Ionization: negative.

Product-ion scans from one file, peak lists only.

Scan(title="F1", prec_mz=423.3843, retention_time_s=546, msms={423.385: 100, 377.379: 28})

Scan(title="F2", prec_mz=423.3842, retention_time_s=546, msms={423.385: 100, 377.379: 29})

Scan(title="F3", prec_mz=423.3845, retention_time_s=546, msms={423.385: 100, 377.379: 29})

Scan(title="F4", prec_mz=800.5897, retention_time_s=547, msms={754.586: 100})

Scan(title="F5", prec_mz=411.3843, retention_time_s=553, msms={411.385: 100, 365.379: 27})

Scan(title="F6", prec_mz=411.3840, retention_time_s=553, msms={411.384: 100, 365.379: 26})

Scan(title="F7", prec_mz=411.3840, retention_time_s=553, msms={411.385: 100, 365.379: 28})

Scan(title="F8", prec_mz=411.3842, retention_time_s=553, msms={411.385: 100, 365.379: 25})

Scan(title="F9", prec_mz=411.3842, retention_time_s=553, msms={411.385: 100, 365.379: 28})

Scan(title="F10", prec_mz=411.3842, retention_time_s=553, msms={411.385: 100, 365.379: 26, 363.363: 5})

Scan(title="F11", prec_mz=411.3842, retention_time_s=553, msms={411.385: 100, 365.379: 28})

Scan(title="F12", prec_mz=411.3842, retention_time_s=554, msms={411.384: 100, 365.379: 28})

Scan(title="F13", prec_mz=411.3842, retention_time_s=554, msms={411.385: 100, 365.379: 25})

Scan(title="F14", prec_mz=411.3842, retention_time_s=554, msms={411.385: 100, 365.379: 28})

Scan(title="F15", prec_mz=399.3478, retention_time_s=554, msms={399.348: 100})

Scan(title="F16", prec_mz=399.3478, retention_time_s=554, msms={399.348: 100, 72.993: 27})

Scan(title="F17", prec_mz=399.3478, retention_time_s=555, msms={399.348: 100, 72.993: 12})

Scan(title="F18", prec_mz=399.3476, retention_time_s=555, msms={399.348: 100, 72.993: 13})

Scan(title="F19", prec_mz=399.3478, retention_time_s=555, msms={399.348: 100, 72.993: 12})

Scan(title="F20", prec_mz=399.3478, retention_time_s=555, msms={399.348: 100, 72.993: 14})

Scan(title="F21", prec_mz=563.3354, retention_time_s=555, msms={563.336: 100})

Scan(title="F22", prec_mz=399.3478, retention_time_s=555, msms={399.348: 100, 72.993: 27})

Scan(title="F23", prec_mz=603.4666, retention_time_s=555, msms={603.467: 100})

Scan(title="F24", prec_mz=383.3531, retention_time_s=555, msms={383.353: 100, 337.348: 27})

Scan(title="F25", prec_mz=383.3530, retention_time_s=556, msms={383.353: 100, 337.348: 26})

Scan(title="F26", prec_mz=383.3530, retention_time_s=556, msms={383.353: 100, 337.348: 27})

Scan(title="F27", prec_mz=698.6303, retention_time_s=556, msms={698.630: 100, 383.353: 19})

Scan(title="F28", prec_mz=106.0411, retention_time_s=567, msms={106.041: 100})

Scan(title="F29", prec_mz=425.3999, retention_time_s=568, msms={425.400: 100})

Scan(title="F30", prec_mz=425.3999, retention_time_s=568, msms={425.400: 100, 379.394: 27})

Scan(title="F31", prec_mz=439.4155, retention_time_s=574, msms={439.416: 100, 59.014: 67})

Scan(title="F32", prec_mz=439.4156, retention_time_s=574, msms={439.417: 100, 59.014: 71})

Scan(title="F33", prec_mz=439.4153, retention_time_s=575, msms={439.416: 100, 59.014: 25})

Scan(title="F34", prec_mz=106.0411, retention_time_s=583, msms={106.041: 100})

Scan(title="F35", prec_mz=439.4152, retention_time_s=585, msms={439.416: 100, 393.410: 25})

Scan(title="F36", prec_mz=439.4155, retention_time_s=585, msms={439.415: 100})

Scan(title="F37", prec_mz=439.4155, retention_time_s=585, msms={439.416: 100, 393.410: 23})

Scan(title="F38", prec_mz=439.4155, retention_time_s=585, msms={439.416: 100, 393.410: 22})

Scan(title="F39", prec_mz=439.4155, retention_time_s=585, msms={439.416: 100, 393.411: 22})

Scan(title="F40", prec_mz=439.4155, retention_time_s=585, msms={439.416: 100})

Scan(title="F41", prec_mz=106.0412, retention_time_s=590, msms={106.041: 100})

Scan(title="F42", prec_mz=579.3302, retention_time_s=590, msms={579.330: 100})

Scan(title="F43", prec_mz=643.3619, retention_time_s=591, msms={78.959: 100, 152.996: 39, 279.233: 26})

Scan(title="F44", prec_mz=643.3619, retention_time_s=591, msms={78.959: 100, 61.988: 79, 152.996: 39})

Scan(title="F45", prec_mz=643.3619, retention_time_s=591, msms={78.959: 100, 152.996: 40, 279.233: 26})

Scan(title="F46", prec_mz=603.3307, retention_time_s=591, msms={603.330: 100})

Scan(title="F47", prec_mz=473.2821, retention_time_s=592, msms={473.282: 100})

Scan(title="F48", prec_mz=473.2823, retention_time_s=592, msms={473.283: 100, 205.160: 39, 457.252: 22})

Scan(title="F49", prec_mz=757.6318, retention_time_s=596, msms={757.632: 100})

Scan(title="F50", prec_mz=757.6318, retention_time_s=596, msms={61.988: 100, 757.635: 12})

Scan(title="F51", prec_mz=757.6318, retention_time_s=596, msms={61.988: 100, 757.635: 9, 279.233: 7})

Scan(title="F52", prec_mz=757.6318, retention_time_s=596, msms={61.988: 100, 279.233: 12, 757.640: 10})

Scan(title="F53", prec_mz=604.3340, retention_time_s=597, msms={603.331: 100, 604.334: 33})

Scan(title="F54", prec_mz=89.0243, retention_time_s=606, msms={89.024: 100, 83.025: 45})

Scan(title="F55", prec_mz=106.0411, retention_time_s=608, msms={106.041: 100})

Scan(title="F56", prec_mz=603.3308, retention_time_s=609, msms={603.331: 100})

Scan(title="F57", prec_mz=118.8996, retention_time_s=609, msms={118.900: 100})

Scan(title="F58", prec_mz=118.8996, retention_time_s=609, msms={118.900: 100, 118.926: 50})

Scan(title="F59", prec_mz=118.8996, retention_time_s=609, msms={118.900: 100, 118.926: 62})

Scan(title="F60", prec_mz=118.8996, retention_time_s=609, msms={118.900: 100, 118.926: 76})

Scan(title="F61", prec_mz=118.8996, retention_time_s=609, msms={118.900: 100, 118.926: 99})

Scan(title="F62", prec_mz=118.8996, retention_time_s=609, msms={118.926: 100, 118.900: 72})

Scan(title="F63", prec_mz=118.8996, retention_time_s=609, msms={118.926: 100, 118.900: 86})

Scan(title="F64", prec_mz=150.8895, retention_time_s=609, msms={118.900: 100, 150.889: 30})

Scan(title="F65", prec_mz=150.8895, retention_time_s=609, msms={118.900: 100, 150.890: 30})

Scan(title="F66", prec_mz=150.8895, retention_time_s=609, msms={118.900: 100, 150.890: 29})

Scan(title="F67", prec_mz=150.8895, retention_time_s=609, msms={118.900: 100, 150.890: 31})

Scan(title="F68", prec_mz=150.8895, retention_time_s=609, msms={118.900: 100, 150.890: 31})

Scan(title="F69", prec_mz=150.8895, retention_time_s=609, msms={118.900: 100, 150.890: 30})

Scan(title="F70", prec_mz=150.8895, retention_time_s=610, msms={118.900: 100, 150.889: 26, 115.921: 3})

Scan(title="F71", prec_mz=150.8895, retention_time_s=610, msms={118.900: 100, 150.890: 32})

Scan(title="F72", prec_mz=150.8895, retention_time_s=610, msms={118.900: 100, 150.890: 33})

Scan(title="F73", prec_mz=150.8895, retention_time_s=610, msms={118.900: 100, 150.890: 30})

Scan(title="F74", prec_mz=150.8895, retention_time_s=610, msms={118.900: 100, 150.890: 33})

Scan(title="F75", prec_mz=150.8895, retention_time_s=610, msms={118.900: 100, 150.890: 31})

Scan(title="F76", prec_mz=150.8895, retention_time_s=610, msms={118.900: 100, 150.890: 34})

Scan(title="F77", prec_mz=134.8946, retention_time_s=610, msms={134.895: 100, 132.900: 5})

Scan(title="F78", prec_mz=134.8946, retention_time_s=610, msms={134.894: 100, 99.926: 2})

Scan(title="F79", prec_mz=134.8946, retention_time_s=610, msms={134.895: 100, 99.926: 1})

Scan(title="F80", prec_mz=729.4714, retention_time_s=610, msms={729.471: 100})

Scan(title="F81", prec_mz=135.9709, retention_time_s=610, msms={135.971: 100, 80.965: 16})

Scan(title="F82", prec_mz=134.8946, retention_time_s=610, msms={134.895: 100, 99.926: 2})

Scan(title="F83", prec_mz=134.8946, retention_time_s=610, msms={134.895: 100, 99.926: 2})

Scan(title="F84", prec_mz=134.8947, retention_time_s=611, msms={134.895: 100, 99.926: 2})

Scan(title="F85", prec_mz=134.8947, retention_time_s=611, msms={134.895: 100, 99.926: 6})

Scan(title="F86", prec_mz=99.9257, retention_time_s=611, msms={99.926: 100})

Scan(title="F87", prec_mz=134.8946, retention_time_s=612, msms={134.895: 100, 99.926: 6})

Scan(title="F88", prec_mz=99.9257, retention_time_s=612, msms={99.926: 100, 97.931: 5})

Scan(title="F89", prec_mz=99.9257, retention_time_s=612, msms={99.926: 100})

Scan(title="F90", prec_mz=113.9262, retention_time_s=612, msms={113.926: 100, 97.931: 17})

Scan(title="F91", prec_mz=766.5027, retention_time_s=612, msms={766.505: 100, 279.233: 93})
